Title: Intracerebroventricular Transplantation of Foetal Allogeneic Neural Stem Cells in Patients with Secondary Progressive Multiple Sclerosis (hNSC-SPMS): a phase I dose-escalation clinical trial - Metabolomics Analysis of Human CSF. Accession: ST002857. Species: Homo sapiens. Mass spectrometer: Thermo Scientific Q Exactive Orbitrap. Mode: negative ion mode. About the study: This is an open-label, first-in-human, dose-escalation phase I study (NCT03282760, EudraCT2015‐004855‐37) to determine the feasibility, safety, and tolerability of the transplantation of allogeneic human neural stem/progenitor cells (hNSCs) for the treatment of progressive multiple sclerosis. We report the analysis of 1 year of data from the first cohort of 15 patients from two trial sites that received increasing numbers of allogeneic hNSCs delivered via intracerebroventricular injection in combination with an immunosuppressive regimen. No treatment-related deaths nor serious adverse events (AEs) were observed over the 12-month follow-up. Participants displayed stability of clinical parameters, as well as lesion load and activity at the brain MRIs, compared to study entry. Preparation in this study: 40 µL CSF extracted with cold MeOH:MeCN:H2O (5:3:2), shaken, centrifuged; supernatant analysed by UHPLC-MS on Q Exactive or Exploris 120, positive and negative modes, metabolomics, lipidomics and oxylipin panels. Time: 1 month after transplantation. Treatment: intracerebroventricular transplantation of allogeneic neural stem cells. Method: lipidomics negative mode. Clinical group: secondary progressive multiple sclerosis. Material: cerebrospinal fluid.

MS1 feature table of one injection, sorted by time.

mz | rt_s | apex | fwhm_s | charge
447.135 | 207 | 8.6e3 | 5 | -
512.362 | 207 | 8.3e3 | 5 | -
594.376 | 208 | 1.6e4 | 17 | -
597.100 | 208 | 1.2e4 | 6 | -
657.158 | 208 | 9.8e3 | 3 | -
165.939 | 208 | 8.8e3 | 5 | -
519.391 | 208 | 9.9e4 | 19 | 1
194.981 | 208 | 2.6e4 | 27 | -
337.237 | 208 | 2.0e4 | 41 | -
323.221 | 208 | 1.1e4 | 23 | -
195.077 | 208 | 9.5e3 | 10 | -
168.077 | 208 | 7.2e3 | 4 | -
509.362 | 209 | 5.5e4 | 14 | -
241.119 | 209 | 1.4e4 | 60 | -
231.143 | 209 | 1.1e4 | 16 | -
320.955 | 209 | 1.0e4 | 4 | -
137.027 | 209 | 9.1e3 | 4 | -
214.189 | 209 | 1.1e4 | 11 | -
351.252 | 209 | 8.4e3 | 8 | -
132.044 | 209 | 7.6e3 | 9 | -
593.374 | 210 | 3.6e4 | 16 | -
223.377 | 210 | 1.8e4 | 8 | -
222.679 | 210 | 1.2e4 | 7 | -
182.118 | 210 | 9.8e3 | 8 | -
321.051 | 210 | 8.6e3 | 5 | -
327.193 | 210 | 8.4e3 | 8 | -
157.061 | 211 | 2.5e4 | 75 | -
395.390 | 211 | 2.0e4 | 8 | -
203.059 | 211 | 1.4e4 | 26 | -
655.553 | 211 | 1.1e4 | 3 | -
257.176 | 211 | 8.8e3 | 4 | -
212.948 | 211 | 1.3e4 | 19 | -
200.129 | 211 | 1.3e4 | 54 | -
185.030 | 211 | 9.6e3 | 5 | -
505.052 | 211 | 9.6e3 | 3 | -
233.129 | 211 | 8.4e3 | 4 | -
231.090 | 211 | 1.1e4 | 14 | -
154.933 | 211 | 8.8e3 | 7 | -
761.392 | 211 | 7.9e3 | 3 | -
239.202 | 211 | 7.7e3 | 3 | -
547.423 | 212 | 2.8e4 | 24 | -
243.053 | 212 | 8.7e3 | 7 | -
221.067 | 212 | 8.2e3 | 7 | -
238.145 | 212 | 7.7e3 | 8 | -
185.911 | 212 | 7.2e3 | 3 | -
207.088 | 212 | 7.9e3 | 5 | -
171.014 | 213 | 1.2e4 | 25 | -
137.027 | 213 | 9.8e3 | 2 | -
162.066 | 213 | 9.1e3 | 6 | -
202.144 | 213 | 7.6e3 | 5 | -
222.952 | 214 | 1.1e4 | 23 | -
222.678 | 214 | 1.0e4 | 3 | -
173.994 | 214 | 8.7e3 | 12 | -
320.955 | 214 | 7.9e3 | 3 | -
140.082 | 214 | 7.1e3 | 7 | -
174.001 | 214 | 1.9e4 | 66 | -
152.082 | 214 | 1.0e4 | 9 | -
168.077 | 214 | 7.6e3 | 3 | -
261.146 | 215 | 1.6e4 | 67 | -
243.135 | 215 | 1.1e4 | 17 | -
215.129 | 215 | 9.3e3 | 5 | -
214.108 | 215 | 9.2e3 | 6 | -
154.933 | 215 | 9.2e3 | 24 | -
171.066 | 215 | 8.8e3 | 8 | -
548.425 | 215 | 1.1e4 | 12 | -
194.118 | 215 | 1.0e4 | 5 | -
505.052 | 215 | 8.0e3 | 2 | -
245.151 | 215 | 7.4e3 | 6 | -
158.977 | 215 | 7.0e3 | 4 | -
235.145 | 216 | 1.0e4 | 9 | -
376.297 | 216 | 9.8e3 | 5 | -
229.164 | 216 | 6.8e3 | 6 | -
425.277 | 216 | 7.8e3 | 4 | -
279.172 | 216 | 1.1e4 | 11 | -
160.097 | 216 | 1.0e4 | 33 | -
597.100 | 216 | 9.3e3 | 3 | -
594.376 | 216 | 8.6e3 | 4 | -
194.955 | 217 | 9.6e3 | 24 | -
240.161 | 217 | 8.4e3 | 12 | -
669.121 | 217 | 8.3e3 | 10 | -
527.256 | 217 | 8.1e3 | 3 | -
653.460 | 217 | 8.0e3 | 5 | -
618.486 | 217 | 2.3e4 | 16 | -
376.185 | 217 | 1.1e4 | 5 | -
761.392 | 217 | 1.1e4 | 4 | -
581.141 | 217 | 9.1e3 | 6 | -
167.118 | 217 | 7.7e3 | 5 | -
223.377 | 218 | 1.9e4 | 7 | -
431.033 | 218 | 9.5e3 | 10 | -
139.050 | 218 | 9.0e3 | 8 | -
195.077 | 218 | 8.9e3 | 8 | -
222.678 | 218 | 1.2e4 | 5 | -
475.384 | 218 | 8.7e3 | 4 | -
165.939 | 218 | 8.6e3 | 12 | -
162.019 | 218 | 8.1e3 | 3 | -
782.547 | 219 | 1.6e4 | 19 | -
605.447 | 219 | 1.4e4 | 17 | -
239.202 | 219 | 8.9e3 | 8 | -
719.344 | 219 | 8.6e3 | 11 | -
617.483 | 220 | 5.2e4 | 16 | -
